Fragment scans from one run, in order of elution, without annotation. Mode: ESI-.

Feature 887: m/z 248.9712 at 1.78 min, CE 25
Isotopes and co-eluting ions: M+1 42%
mass: 248.9713 112.9839 180.9102 203.0118 151.0246
I(rel): 999 190 121 27 15

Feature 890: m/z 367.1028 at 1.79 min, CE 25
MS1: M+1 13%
mass: 367.1029 277.0706 307.0817 247.0606 113.0226 146.9809 187.0392 205.0505 103.8633 168.0396 155.1444 111.9303
I(rel): 999 107 80 80 59 56 55 42 39 38 36 36

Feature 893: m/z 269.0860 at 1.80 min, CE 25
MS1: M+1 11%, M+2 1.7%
mass: 89.0227 119.0332
I(rel): 999 23

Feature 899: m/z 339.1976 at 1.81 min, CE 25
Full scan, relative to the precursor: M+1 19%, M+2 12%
mass: 339.1980 186.9273 295.2275 102.9545 281.2495 146.9365 156.9978 265.0461 88.9967
I(rel): 999 60 25 25 19 19 18 18 15

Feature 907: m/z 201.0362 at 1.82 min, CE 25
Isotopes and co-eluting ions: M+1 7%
mass: 89.0227 201.0366 139.1110 183.1010
I(rel): 999 104 39 22

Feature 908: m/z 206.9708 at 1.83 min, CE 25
mass: 162.9809 206.9709 118.9911 161.0437 121.0279
I(rel): 999 500 154 123 29

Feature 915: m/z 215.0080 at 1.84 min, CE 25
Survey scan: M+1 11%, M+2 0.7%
mass: 215.0078 215.0565 215.1267 215.0469
I(rel): 999 9 7 6

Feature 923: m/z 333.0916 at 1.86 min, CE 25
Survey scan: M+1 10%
mass: 89.0227 112.9839 243.0597 265.1459 248.8987 196.8834 286.9566 180.9105 152.9516 200.0539 213.2430 236.9640 137.0040 100.8735 99.8913
I(rel): 999 392 343 240 177 146 116 90 72 70 61 60 55 54 54

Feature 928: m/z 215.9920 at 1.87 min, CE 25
mass: 215.9914 144.0070 104.0334 89.0225
I(rel): 999 21 16 5

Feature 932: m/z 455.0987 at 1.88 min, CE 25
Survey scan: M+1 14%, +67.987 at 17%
mass: 112.9837 318.9050 218.9799 188.9469 437.8669 181.8783 116.0741
I(rel): 999 510 332 157 116 110 101

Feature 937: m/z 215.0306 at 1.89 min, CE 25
mass: 215.0078 214.9584 215.1261 215.0465 215.0560
I(rel): 999 9 8 7 5

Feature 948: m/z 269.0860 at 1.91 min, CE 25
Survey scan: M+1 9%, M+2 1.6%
mass: 89.0227 226.9415
I(rel): 999 22

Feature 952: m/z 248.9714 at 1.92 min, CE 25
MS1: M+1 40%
mass: 248.9713 112.9839 180.9103 203.0116 151.0241 198.9204 136.9084 142.9910 158.9943
I(rel): 999 247 210 18 17 15 14 13 10

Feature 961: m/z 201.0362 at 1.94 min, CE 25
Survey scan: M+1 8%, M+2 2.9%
mass: 89.0227 201.0368 139.1110 183.1010 157.0849
I(rel): 999 103 64 38 21

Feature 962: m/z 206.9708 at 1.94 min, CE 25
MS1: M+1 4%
mass: 162.9810 206.9711 118.9912 161.0437 121.0276
I(rel): 999 438 170 112 29

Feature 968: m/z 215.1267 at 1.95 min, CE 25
mass: 215.0078 215.0570 214.9590 215.1258 215.0467
I(rel): 999 8 7 7 6

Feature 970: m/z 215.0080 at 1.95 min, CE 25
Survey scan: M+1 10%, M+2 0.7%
mass: 215.0078 215.0573 215.1255 214.9690 214.9595
I(rel): 999 8 6 6 5

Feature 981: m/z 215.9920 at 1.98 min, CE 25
mass: 215.9917 144.0072 104.0337
I(rel): 999 22 18

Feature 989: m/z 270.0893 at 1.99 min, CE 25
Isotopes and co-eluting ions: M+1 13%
mass: 89.0227 90.0259 88.0329
I(rel): 999 543 72

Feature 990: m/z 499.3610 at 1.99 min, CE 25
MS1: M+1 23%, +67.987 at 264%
mass: 125.0953 255.2311 499.3632 261.1317 187.0953 243.1218 294.8832 356.9408
I(rel): 999 962 570 507 505 496 165 112

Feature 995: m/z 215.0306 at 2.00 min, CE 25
mass: 215.0078 215.0563 215.1259 215.0470 214.9583
I(rel): 999 8 7 7 6

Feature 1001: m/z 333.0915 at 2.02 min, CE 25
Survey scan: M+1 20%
mass: 89.0227 243.0598 112.9840 265.1465 196.8821 286.9561 168.0482 162.0867 115.9495
I(rel): 999 360 257 226 138 120 73 59 58

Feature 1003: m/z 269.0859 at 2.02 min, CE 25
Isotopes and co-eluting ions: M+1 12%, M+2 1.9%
mass: 89.0227
I(rel): 999

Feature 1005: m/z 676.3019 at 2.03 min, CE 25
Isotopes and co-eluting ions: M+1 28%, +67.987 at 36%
mass: 112.9838 180.9711
I(rel): 999 80

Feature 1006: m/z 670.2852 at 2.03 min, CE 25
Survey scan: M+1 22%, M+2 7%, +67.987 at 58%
mass: 174.9542 146.9592 226.7967
I(rel): 999 240 52

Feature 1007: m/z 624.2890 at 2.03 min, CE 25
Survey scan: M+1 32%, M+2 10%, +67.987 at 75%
mass: 480.3057 128.9579 255.2300 228.0265 101.0226 374.3058 76.9817 228.0054
I(rel): 999 696 512 374 220 217 213 210

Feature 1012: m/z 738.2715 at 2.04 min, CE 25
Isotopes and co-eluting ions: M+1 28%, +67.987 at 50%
mass: 174.9542 242.9404 146.9589 204.2416
I(rel): 999 86 36 24

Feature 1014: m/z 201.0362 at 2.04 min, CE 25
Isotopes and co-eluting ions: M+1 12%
mass: 89.0226 201.0365 139.1110 183.1009
I(rel): 999 103 43 24

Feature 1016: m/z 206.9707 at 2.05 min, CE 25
mass: 162.9809 206.9710 118.9911 161.0439 121.0274
I(rel): 999 508 145 85 25

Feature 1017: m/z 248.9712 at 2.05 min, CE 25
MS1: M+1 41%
mass: 248.9713 112.9838 180.9104 203.0122 142.9912 172.1751 152.9921 198.9204
I(rel): 999 194 124 19 12 12 11 11

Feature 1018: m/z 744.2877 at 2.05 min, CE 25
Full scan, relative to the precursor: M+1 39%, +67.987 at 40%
mass: 112.9838 248.8981 180.9714 248.9578 136.9085 670.6358
I(rel): 999 135 92 48 40 39

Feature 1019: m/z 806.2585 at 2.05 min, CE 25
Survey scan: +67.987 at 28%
mass: 174.9542 242.9421 252.2230 110.9413 655.5377 357.7674 466.3675
I(rel): 999 442 70 66 63 62 57

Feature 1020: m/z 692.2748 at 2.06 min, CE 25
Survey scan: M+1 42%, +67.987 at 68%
mass: 112.9838 480.3068 227.8167 128.9579 391.4517 524.6652 685.5781 643.5486 95.0497 103.1120 109.0695
I(rel): 999 84 64 48 44 41 41 40 39 38 38

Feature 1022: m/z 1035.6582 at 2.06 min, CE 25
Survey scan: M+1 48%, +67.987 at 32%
mass: 480.3065 255.2310 540.3228 226.9131 226.8891 120.0742
I(rel): 999 432 77 44 27 24

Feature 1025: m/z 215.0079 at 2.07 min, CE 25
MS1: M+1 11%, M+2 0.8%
mass: 215.0078 214.9592 215.1268 215.0562 214.9689
I(rel): 999 8 7 6 5

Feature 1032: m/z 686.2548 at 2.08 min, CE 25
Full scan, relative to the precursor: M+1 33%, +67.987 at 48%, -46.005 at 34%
mass: 146.9367 190.9260 102.9469 536.2407 580.2269 626.2287 226.7540 581.2363 110.9381 205.8635 80.9622 382.0351 96.9582
I(rel): 999 396 355 287 283 205 195 130 127 110 108 102 98

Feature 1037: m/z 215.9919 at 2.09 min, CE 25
mass: 215.9912 144.0073 104.0335 89.0225
I(rel): 999 20 18 7

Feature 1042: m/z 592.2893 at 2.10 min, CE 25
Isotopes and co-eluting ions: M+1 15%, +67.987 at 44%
mass: 96.9583 307.2610 532.3353 410.7375 329.0111 375.7894
I(rel): 999 108 57 30 27 25

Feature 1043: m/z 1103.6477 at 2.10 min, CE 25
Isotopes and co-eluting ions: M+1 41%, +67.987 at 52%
mass: 112.9838 227.0737 480.3074 110.9349 255.2314 845.6847 99.0772 221.9303
I(rel): 999 191 190 94 81 78 77 74

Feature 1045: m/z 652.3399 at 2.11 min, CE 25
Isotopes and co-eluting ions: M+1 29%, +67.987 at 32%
mass: 89.0226 157.0098 522.1662 90.9030
I(rel): 999 562 439 379

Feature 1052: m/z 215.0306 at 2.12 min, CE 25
mass: 215.0078 214.9585 215.1259 215.0465 215.0561
I(rel): 999 9 7 6 6

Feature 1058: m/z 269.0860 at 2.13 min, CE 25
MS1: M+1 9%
mass: 89.0227 101.0226 113.0225
I(rel): 999 21 21

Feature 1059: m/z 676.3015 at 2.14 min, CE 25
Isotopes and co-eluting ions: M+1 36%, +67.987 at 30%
mass: 112.9838 180.9711 480.3046 255.2322 96.9583
I(rel): 999 97 42 26 22

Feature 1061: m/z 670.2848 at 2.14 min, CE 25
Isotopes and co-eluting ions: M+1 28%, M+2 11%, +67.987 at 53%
mass: 174.9543 146.9593 226.9650
I(rel): 999 212 44

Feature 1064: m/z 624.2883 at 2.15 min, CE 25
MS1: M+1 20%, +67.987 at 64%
mass: 128.9579 480.3099 101.0224 255.2307 102.9554 231.8831 168.0444
I(rel): 999 709 491 483 157 151 145

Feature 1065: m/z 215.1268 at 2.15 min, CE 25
mass: 215.0078 215.0570 215.1264 215.0469
I(rel): 999 10 8 6

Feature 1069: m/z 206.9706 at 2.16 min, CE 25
mass: 162.9810 206.9710 118.9912 161.0435 121.0280
I(rel): 999 479 163 79 21

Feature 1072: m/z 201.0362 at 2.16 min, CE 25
mass: 89.0227 201.0367 139.1109 183.1010 157.0846
I(rel): 999 90 60 31 21

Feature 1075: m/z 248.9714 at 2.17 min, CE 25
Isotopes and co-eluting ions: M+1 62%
mass: 248.9713 112.9838 180.9102 142.9913 203.0124 228.0126 107.0989
I(rel): 999 253 172 22 22 17 9

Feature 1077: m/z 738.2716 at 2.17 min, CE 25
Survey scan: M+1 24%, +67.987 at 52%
mass: 174.9542 242.9415 146.9596 110.9382 633.2600 168.0463
I(rel): 999 101 61 39 36 35

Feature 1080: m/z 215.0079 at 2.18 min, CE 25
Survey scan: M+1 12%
mass: 215.0079 215.1271 214.9596 215.0563 214.9692
I(rel): 999 7 6 6 6

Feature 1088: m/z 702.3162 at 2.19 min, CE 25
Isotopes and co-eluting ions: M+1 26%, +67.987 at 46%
mass: 112.9839 226.9482 281.2492 80.1013 625.9038 76.9217 223.7713 175.9864 275.0312 87.9164
I(rel): 999 199 75 62 60 57 57 57 54 51

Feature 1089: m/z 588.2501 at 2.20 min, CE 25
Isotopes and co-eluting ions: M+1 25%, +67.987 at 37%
mass: 452.2759 255.2300 303.2309 520.2548 196.0365 552.7212 390.8044 363.2586 125.0927 103.9010 95.0299
I(rel): 999 481 253 203 149 147 111 102 100 95 91

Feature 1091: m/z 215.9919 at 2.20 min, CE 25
mass: 215.9915 144.0070 104.0337 89.0228
I(rel): 999 22 14 8

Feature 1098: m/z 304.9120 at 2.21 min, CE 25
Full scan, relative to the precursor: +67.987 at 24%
mass: 174.9542 146.9593 208.9686 158.9770 227.1370 304.9128 227.1621
I(rel): 999 194 34 33 32 31 24

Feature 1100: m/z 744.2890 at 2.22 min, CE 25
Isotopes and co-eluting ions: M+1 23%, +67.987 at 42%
mass: 112.9838 231.6882 94.8006 220.4495 288.1172
I(rel): 999 120 92 91 87

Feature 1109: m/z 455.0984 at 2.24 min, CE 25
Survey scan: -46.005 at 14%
mass: 112.9836 318.9041 229.9000 174.9549 274.7645 170.8374
I(rel): 999 749 390 357 299 257

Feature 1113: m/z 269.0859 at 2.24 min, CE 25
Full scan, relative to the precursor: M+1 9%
mass: 89.0227
I(rel): 999

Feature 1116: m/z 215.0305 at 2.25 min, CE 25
mass: 215.0079 215.1259 214.9591 215.0566 214.9689 215.0469
I(rel): 999 7 7 7 6 5

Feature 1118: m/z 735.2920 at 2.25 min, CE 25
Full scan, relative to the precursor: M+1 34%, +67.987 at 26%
mass: 599.3169 283.2617 315.0449 152.9940 241.0093 419.2508 296.3496 112.9839 539.9389 621.2882 458.2283 76.9008 607.2718
I(rel): 999 124 99 93 88 54 34 31 29 29 26 26 25

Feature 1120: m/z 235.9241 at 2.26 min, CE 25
mass: 168.0259 124.0057 103.9186 190.9273 146.9362 123.9448 101.7197 89.4160 168.0581 105.9346 89.0224 84.9423 167.1642
I(rel): 999 604 404 106 84 75 71 70 67 67 66 64 63

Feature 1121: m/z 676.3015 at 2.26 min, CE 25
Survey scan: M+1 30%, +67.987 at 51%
mass: 112.9839 562.2433 227.1627 411.2033 325.9930 180.9709 120.0124 452.6765 590.6419 434.3080 298.0001 567.1784
I(rel): 999 366 126 85 72 71 54 52 50 49 49 49

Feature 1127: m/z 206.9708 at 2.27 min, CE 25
mass: 162.9810 206.9710 118.9912 161.0436 121.0278
I(rel): 999 477 141 101 21

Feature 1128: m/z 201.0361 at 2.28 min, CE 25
mass: 89.0227 139.1110 201.0367 183.1011 157.0856 139.0751 112.9379
I(rel): 999 120 117 68 29 22 20

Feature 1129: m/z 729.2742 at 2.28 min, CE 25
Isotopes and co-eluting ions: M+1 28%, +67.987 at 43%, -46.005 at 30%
mass: 417.0093 398.9962 683.2653 371.0024 342.9714 236.9457 637.2662 254.9571 324.9619 263.0999 446.0924 491.7943 196.2082 119.1278
I(rel): 999 171 156 139 126 121 116 96 61 49 49 47 44 40

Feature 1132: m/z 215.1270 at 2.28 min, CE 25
mass: 215.0079 215.0568 215.1264 215.0471 214.9585
I(rel): 999 9 7 6 5

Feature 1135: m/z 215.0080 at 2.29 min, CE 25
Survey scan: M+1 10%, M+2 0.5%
mass: 215.0079 215.0565 215.1256 215.0470 214.9590 214.9692
I(rel): 999 8 7 7 6 5

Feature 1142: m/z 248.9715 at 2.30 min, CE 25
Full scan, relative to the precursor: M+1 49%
mass: 248.9713 112.9838 180.9102 203.0112 136.9081 142.9917 198.9204 99.8925 195.8179 144.8938 84.1107
I(rel): 999 271 194 11 11 11 10 10 9 8 8

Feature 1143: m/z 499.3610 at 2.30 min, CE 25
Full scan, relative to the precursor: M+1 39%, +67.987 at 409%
mass: 255.2311 125.0953 499.3647 187.0956 243.1214 261.1323 227.2838 269.2073 299.0516 174.9544 371.0258 174.1120
I(rel): 999 859 596 451 424 360 197 104 88 83 81 77

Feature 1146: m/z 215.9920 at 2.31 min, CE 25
mass: 215.9915 144.0070 104.0335
I(rel): 999 27 7

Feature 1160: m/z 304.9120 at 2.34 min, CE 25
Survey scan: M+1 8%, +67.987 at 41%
mass: 174.9542 146.9594 208.9682 304.9122 158.9770 276.9157
I(rel): 999 186 40 32 26 20

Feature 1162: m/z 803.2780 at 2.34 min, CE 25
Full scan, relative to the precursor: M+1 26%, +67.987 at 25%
mass: 599.3168 330.9800 152.9933 606.6969 94.0131 522.3492 394.8689 483.4491 164.7930
I(rel): 999 96 95 88 85 84 82 77 75

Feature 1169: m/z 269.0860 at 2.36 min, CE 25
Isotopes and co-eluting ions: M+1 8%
mass: 89.0227 200.9523 132.9767
I(rel): 999 52 34

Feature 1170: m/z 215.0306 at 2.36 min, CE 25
mass: 215.0078 215.0567 215.1257 215.0468 214.9593
I(rel): 999 9 8 7 5

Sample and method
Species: Mus musculus
Mass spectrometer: Thermo Q Exactive Plus Orbitrap
Preparation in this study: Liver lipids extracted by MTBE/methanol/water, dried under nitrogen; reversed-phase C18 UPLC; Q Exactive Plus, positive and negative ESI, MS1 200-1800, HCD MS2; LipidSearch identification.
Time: 16 weeks
Genotype: LBP overexpression knock-in (LBP KI/KI)
Material: liver
Treatment: high-fat diet
Method: negative mode, reversed phase C18
Project: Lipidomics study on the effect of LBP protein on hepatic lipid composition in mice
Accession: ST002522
